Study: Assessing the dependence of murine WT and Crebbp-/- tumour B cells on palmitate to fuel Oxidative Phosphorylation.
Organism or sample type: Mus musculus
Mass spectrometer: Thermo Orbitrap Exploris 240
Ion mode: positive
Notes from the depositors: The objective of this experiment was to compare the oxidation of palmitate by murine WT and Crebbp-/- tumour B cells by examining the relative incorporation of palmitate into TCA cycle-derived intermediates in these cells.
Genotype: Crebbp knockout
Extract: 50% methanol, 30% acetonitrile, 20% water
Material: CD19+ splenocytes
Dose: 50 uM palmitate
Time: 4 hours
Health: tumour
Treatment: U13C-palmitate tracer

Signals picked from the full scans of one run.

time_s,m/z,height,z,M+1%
631,711.223,7.4e4,-,-
631,78.866,6.7e4,-,-
632,828.090,1.0e6,-,-
632,484.976,2.1e5,-,-
632,198.622,1.0e5,-,-
633,203.150,8.7e5,1,8
633,710.508,5.0e5,1,10
633,506.946,6.7e4,-,-
634,444.032,9.1e5,1,12
634,621.444,7.5e5,-,-
634,502.003,3.7e5,1,29
634,212.089,3.3e5,-,-
634,828.758,2.8e5,-,-
634,410.031,8.9e4,-,-
634,310.009,8.2e4,-,-
634,523.972,8.1e4,-,-
634,712.370,6.4e4,-,-
634,814.238,5.7e4,-,-
634,604.922,5.6e4,-,-
634,466.014,1.6e5,-,-
634,711.655,7.9e4,-,-
634,746.386,6.4e4,-,-
635,621.570,5.6e5,-,-
635,423.183,3.6e5,-,-
635,212.090,3.4e5,-,-
636,712.083,9.2e4,-,-
636,711.798,7.0e4,-,-
636,338.342,6.7e4,-,-
636,78.914,6.7e4,-,-
636,485.979,5.3e4,-,-
637,606.085,1.1e5,-,-
637,814.057,5.6e4,-,-
638,779.428,3.1e5,-,-
638,262.907,1.3e5,-,-
638,506.958,1.3e5,1,27
638,712.226,1.2e5,-,-
638,746.303,6.5e4,-,-
638,547.972,6.0e4,-,-
638,712.802,5.8e4,-,-
639,711.368,6.9e4,-,-
